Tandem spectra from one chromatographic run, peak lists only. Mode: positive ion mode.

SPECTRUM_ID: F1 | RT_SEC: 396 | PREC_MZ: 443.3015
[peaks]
- {125.0391, 83}
- {127.0435, 63}
- {133.1011, 73}
- {142.0552, 104}
- {143.0693, 64}
- {191.0713, 59}
- {199.0774, 66}
- {227.1612, 57}
- {227.2074, 60}
- {233.0764, 146}
- {239.0919, 62}
- {295.2325, 82}
- {316.1325, 79}
- {343.1564, 66}
- {347.1088, 80}
- {441.3572, 82}
- {441.3873, 58}
- {443.2955, 999}
//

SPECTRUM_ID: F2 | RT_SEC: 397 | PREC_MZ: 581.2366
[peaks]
- {205.1572, 72}
- {226.2173, 69}
- {241.2105, 455}
- {253.1515, 70}
- {255.2422, 71}
- {267.1561, 93}
- {280.2550, 86}
- {283.2499, 72}
- {325.2796, 77}
- {350.2120, 73}
- {361.1252, 200}
- {459.2207, 90}
- {564.4318, 98}
- {567.4097, 77}
- {578.3740, 110}
- {579.3419, 83}
- {579.3559, 102}
- {581.2365, 999}
//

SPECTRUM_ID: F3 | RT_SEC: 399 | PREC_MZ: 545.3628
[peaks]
- {87.0495, 35}
- {233.0717, 36}
- {234.0811, 32}
- {249.1289, 33}
- {273.2086, 32}
- {276.1013, 33}
- {335.1424, 31}
- {335.2478, 34}
- {337.0301, 48}
- {337.1049, 269}
- {338.1055, 113}
- {513.3559, 32}
- {542.3987, 160}
- {543.3257, 97}
- {543.3586, 72}
- {543.4149, 35}
- {543.8016, 45}
- {545.3584, 999}
//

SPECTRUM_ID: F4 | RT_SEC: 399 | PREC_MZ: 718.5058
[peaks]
- {131.0075, 45}
- {153.0825, 44}
- {165.0053, 54}
- {227.2021, 45}
- {242.1787, 42}
- {263.2358, 58}
- {269.1701, 45}
- {321.1809, 54}
- {349.0111, 43}
- {365.1104, 53}
- {375.2516, 45}
- {397.2230, 54}
- {399.2649, 47}
- {623.1710, 48}
- {698.5189, 43}
- {715.3427, 61}
- {715.4481, 70}
- {718.5041, 999}
//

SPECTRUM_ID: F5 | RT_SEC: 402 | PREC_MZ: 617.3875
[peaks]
- {145.1080, 100}
- {165.0896, 66}
- {221.1364, 66}
- {226.2165, 94}
- {227.2000, 742}
- {228.2023, 219}
- {229.2023, 75}
- {255.2213, 140}
- {255.2365, 187}
- {381.1812, 78}
- {419.2230, 97}
- {614.3406, 106}
- {614.4504, 144}
- {615.2215, 195}
- {615.3503, 84}
- {615.3849, 96}
- {615.4553, 190}
- {617.3865, 999}
//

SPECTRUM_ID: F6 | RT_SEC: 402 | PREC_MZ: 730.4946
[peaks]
- {133.0927, 66}
- {149.0986, 74}
- {181.2002, 74}
- {227.2011, 999}
- {228.1827, 87}
- {228.2072, 220}
- {256.2372, 60}
- {284.2674, 75}
- {337.0988, 90}
- {341.0488, 60}
- {365.1489, 110}
- {409.2226, 100}
- {410.3156, 93}
- {501.2741, 74}
- {711.5103, 66}
- {726.4565, 64}
- {728.4193, 69}
- {730.4893, 397}
//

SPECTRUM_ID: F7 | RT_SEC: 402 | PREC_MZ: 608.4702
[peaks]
- {143.0901, 229}
- {163.0814, 332}
- {165.0871, 297}
- {171.1376, 465}
- {175.0953, 263}
- {183.0972, 248}
- {227.1196, 278}
- {227.2075, 244}
- {251.2093, 267}
- {255.2330, 984}
- {267.1625, 313}
- {282.2711, 999}
- {283.2444, 236}
- {287.1539, 278}
- {321.2271, 225}
- {325.2714, 332}
- {337.0862, 278}
- {549.3225, 229}
//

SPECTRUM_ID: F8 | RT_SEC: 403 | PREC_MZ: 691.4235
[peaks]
- {149.0795, 26}
- {177.0738, 21}
- {197.1646, 22}
- {211.2078, 23}
- {225.1843, 21}
- {228.2035, 34}
- {233.2036, 23}
- {303.2139, 35}
- {325.2147, 28}
- {348.2427, 24}
- {365.1239, 29}
- {399.1236, 23}
- {430.1573, 24}
- {483.2573, 22}
- {491.2362, 22}
- {688.4650, 46}
- {689.4458, 41}
- {691.4213, 999}
//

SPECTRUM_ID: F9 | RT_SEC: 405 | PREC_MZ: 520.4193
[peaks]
- {89.0566, 28}
- {95.0900, 33}
- {101.0759, 37}
- {177.1043, 33}
- {201.1514, 30}
- {239.2411, 28}
- {255.2313, 114}
- {275.1299, 31}
- {282.1906, 91}
- {282.2783, 999}
- {283.2781, 245}
- {284.2859, 61}
- {305.1958, 39}
- {328.1600, 28}
- {337.2520, 32}
- {350.2315, 33}
- {518.3224, 36}
- {520.4168, 378}
//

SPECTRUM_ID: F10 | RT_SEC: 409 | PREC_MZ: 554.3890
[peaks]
- {113.0632, 63}
- {133.0751, 73}
- {163.0775, 106}
- {177.1148, 117}
- {180.9926, 100}
- {227.2009, 999}
- {228.2044, 126}
- {255.2334, 111}
- {263.1400, 69}
- {306.0831, 68}
- {359.2654, 104}
- {465.2983, 74}
- {465.3326, 68}
- {512.3687, 64}
- {537.3978, 87}
- {546.9472, 67}
- {551.3576, 79}
- {552.2364, 68}
//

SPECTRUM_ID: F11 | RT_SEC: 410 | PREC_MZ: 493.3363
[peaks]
- {109.0982, 77}
- {111.1112, 63}
- {125.0830, 71}
- {133.0854, 63}
- {143.1039, 52}
- {218.0055, 48}
- {227.1543, 61}
- {227.2021, 999}
- {228.2103, 140}
- {237.0755, 49}
- {249.1953, 51}
- {254.2185, 52}
- {254.2422, 103}
- {255.2112, 47}
- {255.2529, 47}
- {490.3631, 47}
- {491.3191, 69}
- {491.3509, 63}
//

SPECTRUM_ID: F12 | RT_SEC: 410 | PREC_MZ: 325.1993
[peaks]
- {98.9842, 318}
- {109.0648, 41}
- {124.0864, 41}
- {133.0836, 76}
- {137.0871, 42}
- {170.1860, 42}
- {173.9963, 54}
- {186.2263, 148}
- {187.2313, 85}
- {199.0839, 55}
- {233.2211, 48}
- {269.0429, 62}
- {279.0456, 55}
- {283.2511, 68}
- {307.1122, 51}
- {308.2637, 103}
- {323.2212, 43}
- {325.1988, 999}
//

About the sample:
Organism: Homo sapiens
Mass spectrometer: maXis
Study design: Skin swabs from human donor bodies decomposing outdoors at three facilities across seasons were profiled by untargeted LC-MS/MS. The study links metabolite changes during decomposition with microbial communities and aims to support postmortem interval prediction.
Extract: 80% methanol
Clinical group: deceased
Treatment: decomposition of donor body outdoors
Material: skin swab
Method: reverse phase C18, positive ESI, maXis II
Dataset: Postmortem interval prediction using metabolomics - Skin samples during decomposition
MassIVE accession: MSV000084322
